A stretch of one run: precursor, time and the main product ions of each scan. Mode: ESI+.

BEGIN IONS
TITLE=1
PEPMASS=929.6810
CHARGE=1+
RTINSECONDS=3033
469.3279 100
483.3442 92
92.0132 11
511.3740 8
680.9927 5
179.0022 5
441.2966 5
365.6964 4
300.0022 4
154.9623 4
273.8233 4
248.1803 4
179.0181 4
END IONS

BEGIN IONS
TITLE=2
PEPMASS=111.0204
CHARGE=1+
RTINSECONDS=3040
97.0099 100
88.0047 44
106.0151 23
111.0209 4
78.9950 3
78.9997 3
91.9568 2
75.9463 2
END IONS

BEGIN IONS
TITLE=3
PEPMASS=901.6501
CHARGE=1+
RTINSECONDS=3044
455.3117 100
469.3268 84
483.3444 50
441.2985 36
92.0149 11
92.0094 10
706.6740 6
349.2534 6
549.5014 6
498.2329 6
511.5087 6
739.1322 6
167.0674 5
127.8902 5
229.2110 5
END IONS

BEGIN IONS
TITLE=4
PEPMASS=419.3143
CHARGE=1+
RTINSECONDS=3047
71.0862 100
149.0230 94
57.0707 64
85.1017 51
167.0334 4
127.1480 4
53.0031 3
293.1730 2
END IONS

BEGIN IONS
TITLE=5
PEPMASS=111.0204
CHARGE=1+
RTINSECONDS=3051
97.0099 100
88.0047 45
106.0150 22
111.0208 5
78.9950 3
78.9994 3
END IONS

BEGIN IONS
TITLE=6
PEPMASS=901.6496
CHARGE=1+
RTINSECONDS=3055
455.3118 100
469.3279 99
483.3442 56
441.2963 42
92.0126 10
680.9520 10
859.0474 7
836.6600 7
513.4798 6
275.9420 6
307.0208 6
540.5458 6
74.0246 6
495.1257 5
END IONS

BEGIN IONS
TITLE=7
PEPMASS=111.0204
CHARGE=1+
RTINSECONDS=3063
97.0098 100
88.0046 54
106.0149 15
111.0207 5
END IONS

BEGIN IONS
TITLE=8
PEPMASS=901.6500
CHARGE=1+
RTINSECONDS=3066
469.3276 100
455.3120 80
483.3431 36
441.2941 23
329.1715 5
523.1194 5
620.0797 5
477.2144 4
417.7193 4
331.7302 4
520.7602 4
147.8708 4
END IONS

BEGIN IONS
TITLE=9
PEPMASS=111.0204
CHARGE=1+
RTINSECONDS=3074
97.0098 100
88.0047 42
106.0150 16
111.0206 3
78.9996 3
78.9949 3
98.0124 2
END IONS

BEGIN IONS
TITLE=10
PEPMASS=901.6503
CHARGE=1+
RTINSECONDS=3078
455.3122 100
469.3283 99
483.3463 17
441.2973 12
329.1713 6
107.0007 3
128.1706 3
END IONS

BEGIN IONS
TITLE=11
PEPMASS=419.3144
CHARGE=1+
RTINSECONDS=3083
149.0231 100
71.0862 87
57.0708 51
85.1017 45
167.0338 4
127.1482 4
53.0031 2
END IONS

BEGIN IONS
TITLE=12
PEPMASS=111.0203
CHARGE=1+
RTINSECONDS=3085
97.0098 100
88.0047 53
106.0150 22
111.0209 4
78.9951 3
92.0133 3
57.9356 2
END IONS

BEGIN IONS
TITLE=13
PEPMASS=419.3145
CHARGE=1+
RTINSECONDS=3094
149.0231 100
71.0862 95
57.0707 56
85.1017 41
150.0265 34
72.0896 18
86.1049 11
58.0740 7
162.8607 5
104.0114 5
286.3516 4
108.9219 4
62.0208 4
101.1102 4
END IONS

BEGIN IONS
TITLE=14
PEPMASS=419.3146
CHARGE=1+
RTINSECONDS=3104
149.0231 100
71.0863 74
57.0708 46
85.1018 46
127.1482 4
167.0336 2
53.0032 2
92.0119 2
END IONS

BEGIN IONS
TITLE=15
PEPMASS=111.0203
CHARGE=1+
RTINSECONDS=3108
97.0099 100
88.0047 47
106.0151 20
111.0207 5
92.0105 3
57.9357 2
END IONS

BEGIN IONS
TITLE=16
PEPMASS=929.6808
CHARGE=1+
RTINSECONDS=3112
483.3432 100
469.3277 89
497.3558 13
455.3110 12
170.1704 10
699.0299 8
430.2885 7
452.8141 6
373.6787 6
180.0013 6
86.8925 6
END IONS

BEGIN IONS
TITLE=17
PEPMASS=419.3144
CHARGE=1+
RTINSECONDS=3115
149.0231 100
71.0863 62
57.0708 40
85.1018 32
127.1478 3
167.0339 2
END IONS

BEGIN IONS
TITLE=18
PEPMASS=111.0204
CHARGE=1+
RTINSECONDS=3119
97.0099 100
88.0047 41
106.0152 19
111.0209 4
78.9949 3
END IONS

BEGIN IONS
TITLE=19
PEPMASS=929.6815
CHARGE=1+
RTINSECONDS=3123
469.3279 100
483.3433 94
680.9384 10
483.2767 9
891.2910 8
497.3545 8
475.4549 7
565.9998 6
277.9961 6
125.9137 6
402.1355 5
77.9642 5
368.8419 5
END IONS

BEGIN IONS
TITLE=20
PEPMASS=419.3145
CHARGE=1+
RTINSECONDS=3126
149.0231 100
71.0862 58
57.0707 40
85.1018 32
167.0335 3
127.1478 3
END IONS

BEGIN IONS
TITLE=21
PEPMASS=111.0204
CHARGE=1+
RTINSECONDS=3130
97.0099 100
88.0047 50
106.0150 18
111.0207 4
78.9951 3
92.0127 3
78.9995 3
END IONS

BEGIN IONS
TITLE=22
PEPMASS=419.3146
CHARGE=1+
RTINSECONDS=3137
149.0231 100
71.0863 61
57.0708 43
85.1018 34
127.1482 4
92.0136 3
170.1777 3
92.0089 2
END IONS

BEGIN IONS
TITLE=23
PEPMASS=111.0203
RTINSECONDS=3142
97.0099 100
88.0047 49
106.0151 20
111.0207 4
78.9951 2
END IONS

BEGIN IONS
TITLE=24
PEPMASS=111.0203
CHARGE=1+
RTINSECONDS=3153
97.0099 100
88.0047 47
106.0151 22
111.0207 3
78.9996 2
END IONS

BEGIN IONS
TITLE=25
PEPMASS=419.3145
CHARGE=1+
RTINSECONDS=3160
149.0231 100
71.0862 66
57.0708 46
85.1016 33
92.0125 6
167.0338 3
170.1740 3
240.8204 3
72.9739 2
END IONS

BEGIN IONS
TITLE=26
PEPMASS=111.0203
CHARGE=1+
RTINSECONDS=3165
97.0098 100
88.0047 51
106.0151 14
78.9993 2
78.9952 2
111.0208 2
END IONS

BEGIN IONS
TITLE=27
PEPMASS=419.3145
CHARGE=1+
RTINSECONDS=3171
149.0231 100
71.0863 66
57.0707 48
85.1016 30
294.9070 3
102.1315 3
END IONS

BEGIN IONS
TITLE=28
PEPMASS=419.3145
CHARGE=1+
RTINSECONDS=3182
149.0231 100
71.0863 54
57.0708 32
85.1018 22
92.0125 6
127.1479 5
151.1017 3
273.1332 3
285.8662 3
191.0011 2
104.8775 2
74.0081 2
END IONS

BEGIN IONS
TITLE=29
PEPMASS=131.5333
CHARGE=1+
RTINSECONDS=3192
97.0098 100
121.9661 79
62.9299 62
88.0049 44
106.0152 20
115.9645 17
86.0969 11
80.9404 6
END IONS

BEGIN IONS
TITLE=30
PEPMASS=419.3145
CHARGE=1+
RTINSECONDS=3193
149.0231 100
71.0863 63
57.0708 38
85.1017 34
127.1482 5
92.0122 5
170.1680 4
80.9111 3
59.0426 2
END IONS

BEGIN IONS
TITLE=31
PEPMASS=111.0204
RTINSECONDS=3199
97.0099 100
88.0047 45
106.0150 21
111.0208 4
78.9996 4
57.9355 2
END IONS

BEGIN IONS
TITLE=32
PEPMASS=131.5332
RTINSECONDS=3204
97.0099 100
121.9662 87
62.9299 80
88.0046 41
106.0151 18
92.0113 12
115.9643 9
86.0972 9
END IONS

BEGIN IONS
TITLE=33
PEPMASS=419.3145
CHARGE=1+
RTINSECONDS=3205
149.0231 100
71.0862 84
57.0708 52
85.1019 31
304.8254 5
161.8182 5
296.9703 5
167.0343 5
199.1884 4
END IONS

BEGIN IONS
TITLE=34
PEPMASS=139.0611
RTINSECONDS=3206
116.9719 100
139.0612 79
69.0455 64
115.9640 24
57.9356 24
111.0668 8
92.0122 6
121.0400 6
133.9743 4
121.0502 4
END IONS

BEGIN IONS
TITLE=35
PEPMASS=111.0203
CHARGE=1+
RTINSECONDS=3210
97.0099 100
88.0047 45
106.0150 22
111.0206 4
78.9996 3
78.9951 3
END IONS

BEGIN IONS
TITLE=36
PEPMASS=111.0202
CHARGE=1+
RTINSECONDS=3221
97.0099 100
88.0047 54
106.0150 17
111.0207 4
92.0122 3
78.9952 3
78.9994 2
END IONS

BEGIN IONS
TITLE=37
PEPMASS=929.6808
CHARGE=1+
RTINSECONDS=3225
469.3280 100
483.3432 80
680.9579 11
92.0127 10
574.6327 7
361.0403 6
210.8032 6
406.4612 6
373.2868 6
440.0581 5
106.9478 5
END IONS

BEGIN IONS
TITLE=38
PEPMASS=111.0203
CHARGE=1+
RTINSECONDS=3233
97.0099 100
88.0046 48
106.0151 14
111.0210 3
78.9997 3
END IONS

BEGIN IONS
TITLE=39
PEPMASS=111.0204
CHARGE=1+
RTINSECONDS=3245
97.0099 100
88.0047 50
106.0151 18
111.0206 4
78.9949 3
103.0104 2
END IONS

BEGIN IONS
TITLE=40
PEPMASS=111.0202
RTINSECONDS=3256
97.0099 100
88.0047 58
106.0151 12
111.0209 6
78.9950 3
96.9224 3
102.8738 3
88.9861 3
END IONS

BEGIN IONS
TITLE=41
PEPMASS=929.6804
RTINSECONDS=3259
469.3275 100
483.3432 98
680.9452 11
114.8947 7
105.0903 6
125.9717 6
116.8578 6
90.0690 5
END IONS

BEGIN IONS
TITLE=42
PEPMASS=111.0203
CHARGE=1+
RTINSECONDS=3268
97.0099 100
88.0047 48
106.0152 22
78.9994 3
97.9779 2
END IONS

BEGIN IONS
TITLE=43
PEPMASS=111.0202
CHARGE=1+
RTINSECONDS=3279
97.0099 100
88.0047 55
106.0151 18
111.0205 5
78.9948 4
92.0123 3
END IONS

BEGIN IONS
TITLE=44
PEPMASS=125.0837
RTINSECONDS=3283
116.9720 100
125.0834 30
57.9356 19
115.9641 18
92.0100 11
84.0642 8
60.0438 6
END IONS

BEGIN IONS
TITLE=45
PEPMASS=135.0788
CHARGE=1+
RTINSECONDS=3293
135.0789 100
94.0529 98
93.0451 97
84.0323 11
95.0607 3
83.0245 3
108.0684 3
68.0376 2
56.0378 2
END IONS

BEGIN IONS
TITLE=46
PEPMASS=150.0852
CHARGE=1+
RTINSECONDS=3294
67.0298 100
68.0331 62
68.0273 14
150.0856 3
85.0402 2
END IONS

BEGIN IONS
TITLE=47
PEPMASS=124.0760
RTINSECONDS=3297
83.0564 100
82.0531 61
83.0503 14
END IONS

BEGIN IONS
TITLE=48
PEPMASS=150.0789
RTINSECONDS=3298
67.0299 100
68.0332 66
68.0273 14
END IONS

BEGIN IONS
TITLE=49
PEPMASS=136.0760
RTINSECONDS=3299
94.0485 100
95.0560 97
93.0451 60
94.0532 35
95.0501 15
94.0420 15
84.0324 15
85.0357 7
54.0346 4
84.0278 4
96.0638 3
56.0378 3
68.0501 3
68.0378 3
83.0246 2
END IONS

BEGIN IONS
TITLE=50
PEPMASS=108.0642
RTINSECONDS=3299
67.0299 100
67.0424 13
93.0452 7
81.0579 6
68.0502 6
80.0502 3
END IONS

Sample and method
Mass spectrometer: Q Exactive
Study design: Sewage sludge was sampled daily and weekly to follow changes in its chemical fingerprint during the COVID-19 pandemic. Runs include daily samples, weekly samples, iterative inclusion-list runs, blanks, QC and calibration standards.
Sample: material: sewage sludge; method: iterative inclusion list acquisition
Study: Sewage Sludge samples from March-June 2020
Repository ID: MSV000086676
